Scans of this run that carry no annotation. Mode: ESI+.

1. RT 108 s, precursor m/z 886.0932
> mass=265.070;height=100
> mass=644.010;height=63
> mass=622.033;height=19
> mass=645.010;height=13
> mass=283.085;height=9
> mass=633.176;height=6
> mass=243.087;height=6
> mass=267.134;height=6
> mass=266.073;height=6
> mass=403.101;height=5
> mass=477.152;height=5
> mass=294.134;height=5
> mass=701.185;height=5
> mass=678.036;height=5

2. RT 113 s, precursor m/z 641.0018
> mass=602.022;height=100
> mass=603.035;height=15
> mass=582.019;height=14
> mass=622.048;height=10
> mass=518.007;height=9
> mass=538.015;height=8
> mass=477.991;height=8
> mass=331.952;height=7
> mass=619.983;height=7
> mass=561.994;height=7
> mass=359.084;height=6
> mass=174.058;height=6
> mass=137.022;height=6
> mass=269.935;height=6

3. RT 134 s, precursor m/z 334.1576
> mass=130.065;height=100
> mass=144.080;height=49
> mass=131.065;height=13
> mass=146.064;height=11
> mass=189.077;height=11
> mass=257.104;height=10
> mass=188.067;height=9
> mass=255.105;height=9
> mass=172.099;height=8
> mass=332.216;height=7
> mass=166.169;height=7
> mass=173.989;height=7
> mass=149.066;height=7
> mass=318.038;height=7

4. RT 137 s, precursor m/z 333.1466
> mass=255.117;height=100
> mass=331.209;height=35
> mass=240.091;height=33
> mass=130.064;height=29
> mass=227.116;height=27
> mass=256.117;height=25
> mass=144.081;height=21
> mass=227.086;height=19
> mass=210.093;height=16
> mass=238.080;height=15
> mass=241.107;height=14
> mass=237.104;height=12
> mass=229.123;height=12
> mass=228.123;height=11

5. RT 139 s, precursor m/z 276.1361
> mass=232.112;height=100
> mass=233.118;height=14
> mass=201.046;height=9
> mass=203.941;height=9
> mass=213.924;height=8
> mass=202.108;height=8
> mass=204.949;height=8
> mass=133.065;height=7
> mass=221.136;height=6
> mass=200.071;height=6
> mass=186.098;height=6
> mass=206.978;height=5
> mass=234.073;height=5
> mass=189.067;height=5

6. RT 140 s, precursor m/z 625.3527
> mass=622.029;height=100
> mass=623.033;height=32
> mass=540.007;height=15
> mass=477.989;height=6
> mass=558.018;height=5
> mass=541.012;height=5
> mass=475.994;height=4
> mass=222.113;height=4
> mass=393.971;height=3
> mass=623.345;height=3
> mass=415.973;height=3
> mass=413.978;height=2
> mass=455.990;height=2

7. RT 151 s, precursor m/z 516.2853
> mass=516.284;height=100
> mass=187.146;height=31
> mass=201.166;height=29
> mass=191.145;height=25
> mass=177.112;height=23
> mass=147.119;height=20
> mass=235.132;height=18
> mass=165.058;height=15
> mass=173.135;height=15
> mass=455.312;height=14
> mass=437.315;height=13
> mass=89.059;height=12
> mass=251.089;height=12
> mass=221.140;height=12

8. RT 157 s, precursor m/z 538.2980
> mass=538.296;height=100
> mass=177.112;height=28
> mass=133.083;height=13
> mass=331.166;height=9
> mass=163.033;height=7
> mass=513.277;height=7
> mass=199.094;height=6
> mass=251.083;height=6
> mass=134.088;height=6
> mass=151.036;height=6
> mass=262.115;height=6
> mass=158.098;height=6
> mass=221.146;height=6
> mass=222.115;height=6

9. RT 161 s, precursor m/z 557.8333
> mass=133.086;height=100
> mass=177.114;height=97
> mass=221.140;height=60
> mass=89.060;height=48
> mass=144.078;height=30
> mass=243.122;height=27
> mass=507.269;height=22
> mass=523.259;height=20
> mass=239.152;height=18
> mass=284.179;height=17
> mass=196.081;height=16
> mass=277.101;height=16
> mass=393.205;height=16
> mass=283.179;height=15

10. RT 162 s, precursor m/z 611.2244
> mass=449.170;height=100
> mass=450.173;height=43
> mass=291.114;height=32
> mass=263.121;height=22
> mass=451.173;height=8
> mass=468.248;height=7
> mass=292.121;height=7
> mass=323.135;height=7
> mass=491.178;height=4
> mass=301.152;height=4
> mass=611.218;height=3
> mass=594.344;height=3
> mass=391.154;height=3
> mass=473.182;height=3

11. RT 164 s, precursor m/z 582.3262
> mass=582.320;height=100
> mass=133.085;height=9
> mass=177.114;height=7
> mass=558.019;height=5
> mass=579.823;height=4
> mass=89.061;height=4
> mass=579.308;height=4
> mass=221.137;height=3
> mass=144.078;height=3
> mass=161.062;height=2
> mass=134.089;height=2
> mass=567.293;height=2
> mass=283.171;height=2
> mass=393.205;height=2

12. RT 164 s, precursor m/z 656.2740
> mass=195.066;height=100
> mass=207.065;height=49
> mass=196.070;height=11
> mass=179.070;height=11
> mass=147.045;height=7
> mass=151.039;height=7
> mass=403.138;height=7
> mass=175.035;height=6
> mass=656.269;height=6
> mass=208.069;height=5
> mass=597.202;height=5
> mass=598.198;height=4
> mass=595.191;height=2

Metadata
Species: Homo sapiens and Solanum lycopersicum mixture
Acquired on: maXis
Preparation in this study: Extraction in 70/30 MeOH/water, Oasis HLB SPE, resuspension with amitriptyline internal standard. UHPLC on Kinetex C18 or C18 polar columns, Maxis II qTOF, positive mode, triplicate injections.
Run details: material: mixture of human serum (NIST SRM 1950), human fecal extracts and tomato seedling extract; extract: 70/30 methanol/water, SPE Oasis HLB; serum percent: 0
Project: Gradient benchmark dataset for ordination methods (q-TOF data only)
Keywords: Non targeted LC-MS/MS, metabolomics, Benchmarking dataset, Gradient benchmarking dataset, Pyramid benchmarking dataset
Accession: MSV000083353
